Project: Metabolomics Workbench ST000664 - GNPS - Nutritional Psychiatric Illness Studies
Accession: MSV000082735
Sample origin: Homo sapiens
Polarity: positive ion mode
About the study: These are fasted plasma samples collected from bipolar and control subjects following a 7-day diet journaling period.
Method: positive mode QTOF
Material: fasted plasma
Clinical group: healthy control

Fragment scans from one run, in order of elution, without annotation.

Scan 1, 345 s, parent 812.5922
184.073: 152
627.539: 29
754.539: 999
812.592: 319

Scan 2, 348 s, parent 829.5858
184.074: 55
219.175: 27
451.301: 5
502.329: 6
646.505: 5
730.536: 40
730.562: 17
769.490: 23
770.476: 6
811.684: 8
829.583: 999

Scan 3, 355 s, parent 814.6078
184.074: 142
756.554: 999
814.606: 157

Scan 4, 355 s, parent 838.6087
184.074: 116
780.555: 999
838.608: 150

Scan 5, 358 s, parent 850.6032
184.073: 125
792.552: 999
850.603: 171

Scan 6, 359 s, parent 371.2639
59.063: 10
79.055: 15
86.095: 31
95.087: 16
104.109: 26
116.968: 33
118.920: 70
135.115: 10
136.926: 10
162.946: 376
180.955: 17
184.072: 78
195.032: 72
222.017: 19
222.033: 56
239.141: 13
240.032: 78
253.172: 20
264.270: 216
265.255: 21
268.264: 48
292.200: 29
310.998: 30
353.252: 39
356.264: 16
362.260: 462
362.287: 24
371.265: 999

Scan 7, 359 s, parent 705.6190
125.000: 30
184.074: 999
185.077: 417
186.078: 189
687.571: 58
703.326: 26

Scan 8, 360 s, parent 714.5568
184.074: 400
502.501: 24
542.489: 214
573.488: 747
666.484: 370
685.027: 28
703.575: 999
704.566: 50

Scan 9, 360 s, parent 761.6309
184.073: 267
703.574: 999
761.621: 178

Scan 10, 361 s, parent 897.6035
184.073: 193
703.575: 999
897.601: 196

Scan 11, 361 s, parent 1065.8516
184.073: 210
542.477: 28
542.491: 58
666.476: 156
703.577: 999
703.615: 46
704.587: 69
725.555: 713
725.744: 26
1030.668: 31
1065.851: 410

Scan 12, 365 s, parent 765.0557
184.073: 225
337.270: 31
542.490: 30
621.486: 44
623.501: 296
624.505: 176
666.484: 70
706.536: 999
707.544: 202
725.556: 293
745.482: 55
756.545: 63
756.573: 22
765.047: 133

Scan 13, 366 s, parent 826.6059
184.073: 131
768.553: 999
826.599: 440

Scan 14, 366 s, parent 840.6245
184.073: 113
782.569: 999
840.622: 173

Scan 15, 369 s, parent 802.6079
184.073: 174
619.468: 154
743.463: 137
744.554: 999

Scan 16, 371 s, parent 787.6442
184.073: 374
185.075: 26
727.567: 60
729.589: 999

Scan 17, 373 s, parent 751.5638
184.072: 6
478.321: 10
549.488: 7
568.507: 185
610.498: 8
692.499: 235
732.543: 5
749.173: 5
751.569: 999

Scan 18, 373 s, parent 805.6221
125.001: 7
184.073: 319
600.497: 7
621.488: 14
622.490: 53
645.481: 8
745.477: 8
746.479: 64
769.483: 9
782.568: 50
783.568: 11
784.573: 9
787.607: 15
805.618: 999

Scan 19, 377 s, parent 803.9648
184.073: 547
185.076: 57
621.480: 47
745.470: 44
758.567: 22
782.567: 778
783.571: 999
784.573: 275

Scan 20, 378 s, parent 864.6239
184.072: 124
806.567: 999
864.623: 170

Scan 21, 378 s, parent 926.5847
184.074: 102
732.551: 999
782.549: 26
783.565: 33
926.580: 154

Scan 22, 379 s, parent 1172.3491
184.072: 95
597.488: 29
621.467: 29
721.481: 36
745.463: 36
745.493: 54
758.568: 372
759.579: 43
760.590: 21
770.561: 39
780.553: 426
781.543: 23
781.565: 26
782.569: 672
783.567: 70
784.550: 23
804.551: 999
805.559: 86
806.562: 33
828.557: 24
1172.336: 371

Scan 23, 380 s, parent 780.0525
184.073: 480
185.076: 63
597.484: 24
721.475: 30
758.570: 670
759.573: 999
760.576: 491

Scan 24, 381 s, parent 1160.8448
184.072: 146
621.492: 22
721.482: 29
758.565: 999
759.573: 246
770.562: 22
780.548: 524
781.557: 281
782.570: 960
783.571: 111
804.546: 342
805.555: 175
806.574: 65
1160.839: 279

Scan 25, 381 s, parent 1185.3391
184.073: 120
185.078: 23
621.485: 21
745.474: 25
746.467: 24
758.572: 269
759.563: 40
759.592: 28
760.577: 43
771.562: 50
780.534: 89
780.563: 22
781.547: 75
782.568: 999
783.568: 272
784.572: 60
792.593: 58
796.595: 66
797.572: 24
804.552: 265
805.557: 188
806.563: 579
806.599: 64
807.554: 49
807.589: 75
808.592: 32
828.556: 102
828.602: 43
829.541: 35
829.570: 42
830.541: 22
830.571: 31
1185.341: 190

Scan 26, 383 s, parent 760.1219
86.097: 31
125.000: 65
184.073: 999
185.076: 320
186.078: 57
757.134: 32

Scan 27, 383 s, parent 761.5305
125.000: 30
184.073: 999
185.076: 477
186.078: 352
187.081: 46
759.138: 60

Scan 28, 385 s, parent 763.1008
124.999: 45
184.073: 999
185.076: 489
186.077: 560
187.081: 136
188.081: 41
760.165: 37

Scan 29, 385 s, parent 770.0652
146.981: 26
184.073: 393
575.498: 32
576.503: 21
579.533: 43
580.536: 281
581.541: 85
597.484: 120
598.492: 78
721.477: 131
722.481: 115
758.565: 999
759.571: 720
760.582: 62
761.579: 30
762.576: 20
770.059: 107

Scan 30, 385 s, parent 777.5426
184.073: 29
185.074: 6
419.256: 9
443.258: 9
478.268: 12
478.326: 111
479.328: 6
490.295: 13
502.264: 9
502.327: 132
503.336: 13
518.304: 6
575.502: 46
605.549: 14
637.430: 20
640.267: 5
649.421: 48
664.271: 19
737.440: 25
758.562: 33
758.593: 7
759.565: 14
760.575: 19
777.542: 999

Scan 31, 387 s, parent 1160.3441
184.072: 109
597.482: 58
621.489: 28
721.480: 75
722.470: 21
745.481: 60
758.570: 806
759.578: 98
770.573: 29
780.551: 999
781.544: 95
781.569: 57
782.567: 347
783.567: 33
804.553: 546
1160.337: 483

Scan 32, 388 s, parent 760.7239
86.097: 33
125.000: 71
184.073: 999
185.076: 585
186.078: 341
497.343: 25
498.346: 22
758.136: 141

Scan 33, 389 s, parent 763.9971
184.073: 72
185.077: 36
186.077: 40
579.534: 480
623.504: 999

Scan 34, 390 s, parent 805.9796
184.073: 999
185.075: 41
622.488: 44
623.499: 66
746.483: 44
747.497: 73
747.575: 81
758.567: 38
759.574: 41
760.574: 28
782.571: 27
783.578: 40
784.581: 554
785.585: 691
786.593: 171

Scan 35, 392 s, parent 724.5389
123.117: 21
219.173: 30
261.231: 44
263.237: 49
290.290: 23
305.289: 30
335.257: 289
337.273: 687
339.294: 53
360.260: 26
363.294: 39
364.259: 52
388.259: 316
390.271: 134
458.268: 51
460.276: 51
583.510: 999
706.535: 27
722.219: 27
722.264: 27

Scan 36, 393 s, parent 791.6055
184.073: 999
185.076: 124
551.331: 24
606.555: 124
649.516: 31
650.524: 589
733.557: 26
758.573: 208
759.574: 61
782.568: 233
783.574: 109
784.584: 106
789.039: 22

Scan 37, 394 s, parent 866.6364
184.073: 109
808.586: 999
866.637: 180

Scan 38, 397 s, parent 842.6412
184.073: 120
784.584: 999
842.639: 137

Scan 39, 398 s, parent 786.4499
86.097: 23
125.000: 51
184.073: 999
185.076: 497
186.078: 220
784.069: 99

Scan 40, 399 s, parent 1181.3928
184.072: 117
758.567: 504
759.574: 363
760.577: 128
772.587: 53
784.584: 999
785.589: 808
786.589: 265
793.592: 26
794.578: 26
806.575: 84
808.581: 25
809.573: 21
